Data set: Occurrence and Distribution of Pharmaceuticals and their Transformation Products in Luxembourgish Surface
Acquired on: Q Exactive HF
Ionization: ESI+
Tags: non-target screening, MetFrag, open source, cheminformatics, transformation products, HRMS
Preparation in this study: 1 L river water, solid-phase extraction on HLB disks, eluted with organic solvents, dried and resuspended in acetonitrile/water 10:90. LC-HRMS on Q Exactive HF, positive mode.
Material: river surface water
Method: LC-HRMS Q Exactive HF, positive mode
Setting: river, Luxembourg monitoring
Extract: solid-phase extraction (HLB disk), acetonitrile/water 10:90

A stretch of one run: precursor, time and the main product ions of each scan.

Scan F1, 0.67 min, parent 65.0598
#ProductMz abundance
50.0577 71
52.4243 96
53.5582 100
55.3547 74
57.4096 74
63.0828 85

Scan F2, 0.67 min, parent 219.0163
#ProductMz abundance
130.9820 7
144.9977 29
159.0134 100
219.0167 12

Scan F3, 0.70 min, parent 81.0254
#ProductMz abundance
63.0066 36
64.0144 9
65.9936 100

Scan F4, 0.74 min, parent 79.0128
#ProductMz abundance
61.0108 34
62.0186 8
63.9979 100

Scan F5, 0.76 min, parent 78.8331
#ProductMz abundance
61.0108 35
62.0186 8
63.9979 100

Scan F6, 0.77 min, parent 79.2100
#ProductMz abundance
61.0108 34
62.0186 9
63.9979 100

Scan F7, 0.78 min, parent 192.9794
#ProductMz abundance
58.0654 44
81.9031 29
81.9828 32
99.0440 31
135.0442 100
149.0600 49
164.9847 34
166.1230 83

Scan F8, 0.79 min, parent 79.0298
#ProductMz abundance
61.0108 35
62.0186 8
63.9979 100

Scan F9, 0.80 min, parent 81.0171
#ProductMz abundance
63.0066 21
64.0144 5
65.9937 59
81.0171 100

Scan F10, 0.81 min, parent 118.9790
#ProductMz abundance
56.9425 4
72.9372 6
90.9478 10
91.0544 100
104.9635 14

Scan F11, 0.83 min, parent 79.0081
#ProductMz abundance
61.0108 34
62.0187 9
63.9979 100

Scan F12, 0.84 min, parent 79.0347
#ProductMz abundance
61.0108 34
62.0187 8
63.9979 100

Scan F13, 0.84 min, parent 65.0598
#ProductMz abundance
51.9693 100
54.2774 99

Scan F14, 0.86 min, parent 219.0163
#ProductMz abundance
130.9819 8
144.9976 29
159.0133 100
219.0166 11

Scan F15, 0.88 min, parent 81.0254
#ProductMz abundance
63.0066 36
64.0144 8
65.9937 100

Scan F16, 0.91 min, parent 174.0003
#ProductMz abundance
116.9663 15
117.9662 5
130.9820 9
131.9534 8
131.9817 8
132.0809 4
145.9971 8
157.9970 5
159.0134 14
159.9849 13
160.0138 100

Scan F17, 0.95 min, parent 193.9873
#ProductMz abundance
65.0379 29
82.0406 32
97.1013 46
98.0607 41
110.0685 37
124.1124 38
135.0441 100
138.1280 61
149.0601 39
166.1230 81
176.1519 36

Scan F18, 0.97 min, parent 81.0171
#ProductMz abundance
63.0066 22
64.0145 5
65.9937 59
81.0171 100

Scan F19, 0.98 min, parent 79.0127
#ProductMz abundance
61.0108 34
62.0187 8
63.9979 100

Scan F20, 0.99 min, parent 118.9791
#ProductMz abundance
56.9425 5
72.9373 5
90.9479 10
91.0544 100
104.9636 14

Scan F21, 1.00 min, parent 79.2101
#ProductMz abundance
61.0108 34
62.0187 8
63.9979 100

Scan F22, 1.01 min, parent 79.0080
#ProductMz abundance
61.0108 34
62.0186 9
63.9979 100

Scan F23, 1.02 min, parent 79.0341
#ProductMz abundance
61.0108 35
62.0186 8
63.9978 100

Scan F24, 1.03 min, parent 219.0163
#ProductMz abundance
130.9820 7
141.0007 5
144.9977 30
159.0134 100
219.0168 11

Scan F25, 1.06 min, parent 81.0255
#ProductMz abundance
63.0066 36
64.0144 9
65.9937 100

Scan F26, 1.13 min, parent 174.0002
#ProductMz abundance
116.9664 15
117.9663 5
130.9821 8
131.9535 6
131.9817 8
132.0809 6
145.9971 8
157.9969 4
159.0134 15
159.9850 11
160.0138 100

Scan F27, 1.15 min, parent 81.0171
#ProductMz abundance
63.0066 22
64.0145 5
65.9937 60
81.0171 100

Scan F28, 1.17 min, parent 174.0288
#ProductMz abundance
116.9663 17
117.9663 5
130.9820 10
131.9534 8
131.9817 8
132.0809 5
145.9971 8
157.9970 4
159.0134 15
159.9849 13
160.0137 100

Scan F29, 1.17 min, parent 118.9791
#ProductMz abundance
90.9479 8
91.0544 100
104.9635 11

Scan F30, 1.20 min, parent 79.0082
#ProductMz abundance
61.0108 34
62.0187 8
63.9979 100

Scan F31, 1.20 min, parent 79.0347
#ProductMz abundance
61.0108 34
62.0187 8
63.9979 100

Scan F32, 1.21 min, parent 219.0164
#ProductMz abundance
130.9820 7
144.9977 28
159.0134 100
219.0167 11

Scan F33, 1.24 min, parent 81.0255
#ProductMz abundance
63.0066 35
64.0144 9
65.9936 100

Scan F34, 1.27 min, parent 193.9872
#ProductMz abundance
69.0700 32
135.0444 100
138.1278 51
148.1206 38
149.0600 70
149.9607 34
165.9877 48
166.1229 57
176.1073 38

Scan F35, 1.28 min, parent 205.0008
#ProductMz abundance
61.0109 14
116.9664 5
130.9820 40
144.9977 61
159.0134 4
162.9540 5
176.9699 12
190.9854 100
205.0013 18

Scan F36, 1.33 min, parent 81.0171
#ProductMz abundance
63.0066 22
64.0144 5
65.9937 61
81.0171 100

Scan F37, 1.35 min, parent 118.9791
#ProductMz abundance
56.9425 4
72.9372 6
90.9479 10
91.0544 100
104.9636 13

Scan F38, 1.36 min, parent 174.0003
#ProductMz abundance
116.9663 17
117.9662 6
130.9820 9
131.9534 8
131.9817 8
132.0809 5
145.9969 7
157.9969 5
159.0134 16
159.9849 14
160.0137 100

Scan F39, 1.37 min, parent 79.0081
#ProductMz abundance
61.0108 34
62.0187 9
63.9979 100

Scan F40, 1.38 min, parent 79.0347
#ProductMz abundance
61.0108 35
62.0187 9
63.9979 100
